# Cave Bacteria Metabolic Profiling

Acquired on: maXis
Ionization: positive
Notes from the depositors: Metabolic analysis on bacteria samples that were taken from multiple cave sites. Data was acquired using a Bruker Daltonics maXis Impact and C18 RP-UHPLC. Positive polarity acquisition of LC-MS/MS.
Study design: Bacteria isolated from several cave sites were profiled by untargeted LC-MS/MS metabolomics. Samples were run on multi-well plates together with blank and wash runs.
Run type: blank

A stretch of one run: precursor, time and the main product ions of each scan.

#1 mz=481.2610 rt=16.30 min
481.2613 999
232.9302 235
230.8916 193
214.9169 175
313.1087 157
373.8046 148
442.1241 145
172.9029 137
229.9167 137
250.9435 137
266.9146 136
442.2787 136
306.1482 134
186.9249 132

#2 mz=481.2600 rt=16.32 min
481.2609 999
214.9201 342
230.8902 340
205.0105 244
192.9049 234
248.8969 231
172.0936 214
380.9000 201
250.9389 195
156.8902 192
234.9536 188
266.9132 184
297.0556 184
126.9631 162

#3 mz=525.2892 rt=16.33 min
525.2852 999
214.9151 333
250.9349 256
232.9251 229
235.9149 151
509.3192 146
147.1154 133
331.2214 126
107.9371 124
270.1357 123
374.8355 123
407.4468 123
257.1711 121
284.8197 116

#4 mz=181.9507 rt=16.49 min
97.9686 999
141.9599 155
68.9309 113
113.9648 112
142.0710 112
94.9017 105
99.9377 103
158.9397 99
110.0706 86
115.9747 84
116.9734 80
148.9415 80
139.9760 78
88.9147 76

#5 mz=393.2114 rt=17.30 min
393.2099 999
285.0900 276
347.1867 233
311.1656 207
110.0687 186
337.1797 157
327.1647 148
336.8024 136
281.0514 127
328.1668 127
271.8445 124
329.0746 124
159.0116 122
159.9731 108

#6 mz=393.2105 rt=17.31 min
393.2113 999
311.1687 234
329.1798 200
329.0831 179
174.9880 150
348.1913 130
311.0756 125
327.1630 122
309.1556 117
149.0196 108
347.1837 106
301.0843 102
376.2123 99
208.0022 97

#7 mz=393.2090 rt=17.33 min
393.2101 999
285.0873 108
311.0663 104
347.1857 99
156.9976 81
307.1364 78
309.1573 78
267.0814 77
179.0484 69
197.1259 67
327.1646 63
172.8929 59
105.0980 57
279.0760 56

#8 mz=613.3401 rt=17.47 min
613.3403 999
110.0708 144
218.0161 101
390.1453 89
132.0828 88
419.8267 87
457.8746 82
165.1004 81
413.0767 80
412.3054 79
130.0877 77
174.9430 76
183.1454 76
433.5158 75

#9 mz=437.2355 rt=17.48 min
437.2354 999
190.0969 116
305.8537 112
110.0736 107
198.8926 107
171.1124 106
181.9985 104
356.3322 104
215.0822 103
220.0637 103
340.1890 103
129.1003 100
112.1136 98
132.9707 98

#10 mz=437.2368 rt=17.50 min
437.2368 999
120.0844 231
301.0887 185
316.9872 156
243.0546 144
295.1887 144
237.1317 139
266.1132 137
179.0419 135
244.1436 135
217.1071 130
309.2035 126
175.0797 124
159.0893 123

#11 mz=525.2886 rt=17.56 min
525.2883 999
446.8184 108
271.0253 106
395.1035 102
331.1674 98
199.1418 95
370.3734 95
424.8302 95
418.8816 94
427.4071 91
388.3562 88
282.7438 87
306.1487 87
169.2140 85

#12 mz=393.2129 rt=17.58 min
393.2084 999
329.1730 385
285.0909 244
328.1612 244
110.0703 235
348.1874 209
327.1608 207
391.1859 205
329.0901 163
352.0818 163
214.9099 161
334.1587 157
112.0966 155
177.0048 155

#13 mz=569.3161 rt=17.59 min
569.3157 999
280.1661 140
401.0846 129
413.3792 129
435.4627 129
355.0645 127
130.0867 125
201.0315 125
321.9361 125
531.2137 125
155.1004 124
320.1552 122
443.9408 122
331.2183 120

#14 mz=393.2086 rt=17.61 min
393.2096 999
329.1766 320
327.1577 273
87.1060 191
307.1378 187
288.1815 185
309.1497 183
281.1786 165
365.4134 163
149.0323 161
248.9784 157
267.1616 157
303.1859 157
296.9158 155

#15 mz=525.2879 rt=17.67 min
525.2875 999
305.8256 128
110.0686 117
274.0742 117
191.0434 114
256.9930 114
438.3547 113
115.0518 111
423.3732 111
291.9223 109
319.3343 109
345.0123 109
285.1390 108
173.1020 105

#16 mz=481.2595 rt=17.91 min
481.2603 999
172.0966 175
369.0356 104
441.6985 104
375.4249 99
463.6683 97
109.0988 95
294.9799 90
324.1940 87
185.9454 86
301.0779 84
332.8408 83
179.1055 82
268.1141 82

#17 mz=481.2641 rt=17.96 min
481.2614 999
254.1019 121
359.0055 105
197.9828 99
298.9442 97
141.0698 89
312.1998 88
334.1741 86
412.2413 86
361.4352 83
296.9644 82
392.7021 81
144.0651 79
343.0589 79

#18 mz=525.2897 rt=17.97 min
525.2905 999
361.1631 113
293.1504 106
274.0387 90
433.0943 89
173.0919 84
284.0665 81
246.9693 80
244.1223 75
425.9549 75
183.0058 74
235.1252 74
252.9877 74
322.7399 74

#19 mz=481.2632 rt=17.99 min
481.2635 999
172.0969 107
158.0783 100
254.1074 98
247.2475 87
172.1205 82
410.1736 82
136.0742 75
313.2082 75
399.4831 74
245.1107 72
325.2196 72
271.0525 70
316.1991 70

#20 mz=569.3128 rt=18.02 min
569.3155 999
195.9960 166
305.0718 155
415.0099 151
211.1484 147
353.1982 145
205.1107 139
286.8737 135
158.0816 129
268.0461 127
329.7874 127
130.0845 121
243.0081 121
355.1097 121

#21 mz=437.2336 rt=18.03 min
437.2371 999
172.0956 132
254.0985 128
176.9946 123
309.2212 119
334.1375 119
163.0806 117
269.0980 117
212.0929 112
215.0910 112
394.1685 112
127.0867 110
240.0826 110
257.0093 110

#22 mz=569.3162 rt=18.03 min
569.3145 999
226.9482 112
328.1221 99
273.1276 96
483.7734 96
375.8110 95
425.1724 86
190.7937 85
427.0834 85
229.1586 83
268.1147 83
387.1006 83
359.2576 82
210.2038 80

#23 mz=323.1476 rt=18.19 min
323.1458 999
251.1301 291
98.9765 103
191.9211 95
155.0610 85
203.1313 83
262.1559 83
133.1014 82
130.0779 80
141.9611 80
140.9068 75
204.0219 74
132.0577 72
252.1535 72

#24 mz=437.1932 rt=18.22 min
437.1928 999
196.1716 125
303.1151 102
357.2486 101
145.8720 96
147.0821 96
394.1923 96
184.8902 94
212.0090 93
230.0865 93
324.9146 93
109.0950 91
121.1018 91
147.8739 90

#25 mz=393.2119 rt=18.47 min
393.2090 999
391.2996 147
168.0630 140
254.0992 127
347.2536 115
129.0686 114
135.1179 114
152.0754 114
172.0954 108
240.8315 101
279.0960 101
226.0695 100
124.0883 98
150.0281 98

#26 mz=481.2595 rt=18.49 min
481.2630 999
172.0997 235
343.2250 179
462.4626 118
154.9545 108
260.0614 99
323.1895 97
109.0824 90
173.0995 90
209.0754 90
222.8858 90
398.2435 90
239.0825 85
211.1471 82

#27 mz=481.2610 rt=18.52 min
481.2635 999
250.1212 119
172.0964 103
211.1527 89
263.2090 85
162.9965 81
299.1874 78
479.2453 77
152.1536 76
371.7558 75
233.0747 72
148.9852 71
238.1365 71
304.8979 71

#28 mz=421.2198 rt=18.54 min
421.2177 999
121.0600 156
184.8885 153
303.2689 131
394.2864 125
149.0362 120
335.2244 115
177.0287 105
333.1712 105
175.1559 97
241.0936 93
324.1120 93
158.9639 91
197.1302 91

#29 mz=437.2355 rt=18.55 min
437.2361 999
162.9915 127
295.2090 120
328.1001 93
235.1430 89
243.1754 88
249.2136 84
435.1767 84
173.0602 82
109.1052 81
240.0885 80
395.2224 79
241.0844 77
135.0785 76

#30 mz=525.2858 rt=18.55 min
525.2870 999
301.1403 122
184.8855 99
430.3302 84
238.9902 77
312.0867 74
301.2127 73
373.1264 71
335.1334 68
302.1449 67
308.9133 67
273.2521 66
520.0938 66
258.0138 65
